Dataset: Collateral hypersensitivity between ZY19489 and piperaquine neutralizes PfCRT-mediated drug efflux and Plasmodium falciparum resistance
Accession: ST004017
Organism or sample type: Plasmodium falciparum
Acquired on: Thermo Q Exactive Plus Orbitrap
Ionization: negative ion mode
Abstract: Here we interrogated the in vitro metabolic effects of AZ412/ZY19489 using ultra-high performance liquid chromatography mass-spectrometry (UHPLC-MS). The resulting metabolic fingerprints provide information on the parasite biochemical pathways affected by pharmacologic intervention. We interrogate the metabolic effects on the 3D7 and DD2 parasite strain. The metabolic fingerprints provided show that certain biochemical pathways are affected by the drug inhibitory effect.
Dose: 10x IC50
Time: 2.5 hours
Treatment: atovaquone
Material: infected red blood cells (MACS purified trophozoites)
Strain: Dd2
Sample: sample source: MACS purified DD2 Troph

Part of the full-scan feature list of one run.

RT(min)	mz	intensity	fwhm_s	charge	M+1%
19.43	360.259	8.7e4	8	-	-
19.43	364.261	8.0e4	5	-	-
19.43	375.243	7.5e4	5	-	-
19.43	484.376	7.5e4	13	-	-
19.44	622.517	1.6e5	5	1	38
19.46	423.323	3.8e5	11	-	-
19.46	418.316	3.6e5	7	1	17
19.46	313.250	3.5e5	6	-	-
19.46	349.227	2.6e5	5	-	-
19.46	373.312	2.5e5	7	-	-
19.46	413.339	1.8e5	10	1	31
19.46	279.180	1.5e5	10	-	-
19.46	371.247	1.2e5	5	-	-
19.46	317.201	1.0e5	7	-	-
19.46	645.461	9.7e4	3	-	-
19.46	347.211	8.7e4	9	-	-
19.46	337.209	7.6e4	3	-	-
19.46	409.235	7.3e4	41	-	-
19.46	253.218	6.9e4	10	-	-
19.47	411.262	3.9e5	5	-	-
19.47	702.519	3.8e5	3	1	46
19.47	459.270	3.5e5	4	1	20
19.47	373.263	3.5e5	5	1	25
19.47	315.266	3.2e5	6	1	20
19.47	697.540	2.9e5	3	1	43
19.47	311.235	2.8e5	27	-	-
19.47	428.313	2.8e5	12	-	-
19.47	659.476	1.9e5	4	1	43
19.47	394.294	1.8e5	7	-	-
19.47	277.145	1.7e5	9	-	-
19.47	334.203	1.7e5	74	-	-
19.47	332.271	1.7e5	5	-	-
19.47	458.274	1.6e5	5	-	-
19.47	426.323	1.5e5	6	-	-
19.47	482.282	1.4e5	3	-	-
19.47	319.216	1.2e5	6	-	-
19.47	661.565	1.2e5	3	-	-
19.47	575.418	1.2e5	3	-	-
19.47	279.161	1.1e5	12	-	-
19.47	400.282	1.0e5	7	-	-
19.47	310.239	9.9e4	9	-	-
19.47	455.386	9.7e4	22	-	-
19.47	366.248	9.3e4	19	-	-
19.47	251.129	8.6e4	3	-	-
19.47	481.285	8.6e4	3	-	-
19.47	435.250	8.5e4	31	-	-
19.47	371.219	7.5e4	14	-	-
19.48	268.228	1.6e5	5	-	-
19.48	401.266	1.3e5	17	-	-
19.48	337.287	9.7e4	7	-	-
19.48	365.209	8.0e4	50	-	-
19.50	636.460	2.2e5	5	1	42
19.50	369.248	8.0e4	10	-	-
19.51	726.496	4.6e5	4	1	45
19.51	329.209	4.5e5	5	1	17
19.51	595.506	3.0e5	5	1	35
19.51	346.239	2.3e5	9	1	25
19.51	509.360	2.3e5	6	1	30
19.51	582.486	2.1e5	4	-	-
19.51	623.440	2.0e5	3	-	-
19.51	374.275	1.7e5	12	-	-
19.51	690.366	1.5e5	3	-	-
19.51	448.327	1.5e5	7	-	-
19.51	552.402	1.4e5	4	-	-
19.51	404.245	1.3e5	10	-	-
19.51	546.355	1.2e5	3	-	-
19.51	580.397	1.1e5	3	-	-
19.51	353.198	1.1e5	5	-	-
19.51	559.376	1.0e5	3	-	-
19.51	400.290	1.0e5	12	-	-
19.51	593.418	1.0e5	11	-	-
19.51	539.407	9.0e4	3	-	-
19.51	467.230	8.6e4	3	-	-
19.51	767.450	7.8e4	2	-	-
19.51	438.250	7.7e4	26	-	-
19.51	345.154	7.6e4	3	-	-
19.51	345.203	7.2e4	5	-	-
19.51	464.303	7.2e4	9	-	-
19.52	449.174	3.3e5	5	1	25
19.52	496.340	1.6e5	4	-	-
19.52	332.183	1.6e5	5	-	-
19.52	322.276	1.4e5	13	-	-
19.52	501.250	9.3e4	4	-	-
19.52	517.225	8.9e4	3	-	-
19.52	293.224	8.6e4	10	-	-
19.53	494.970	6.6e5	5	-	-
19.53	316.250	5.1e5	5	1	18
19.53	293.188	3.1e5	6	-	-
19.53	333.219	2.1e5	6	-	-
19.53	330.193	1.6e5	6	-	-
19.53	640.350	1.5e5	5	-	-
19.53	620.429	9.4e4	3	-	-
19.53	396.218	7.5e4	6	-	-
19.53	421.235	7.3e4	3	-	-
19.53	318.172	3.7e5	8	1	24
19.53	406.224	1.8e5	10	-	-
19.53	256.229	1.1e5	6	-	-
19.54	409.271	3.5e5	14	1	27
19.54	416.277	1.7e5	5	-	-
19.54	368.970	1.1e5	3	-	-
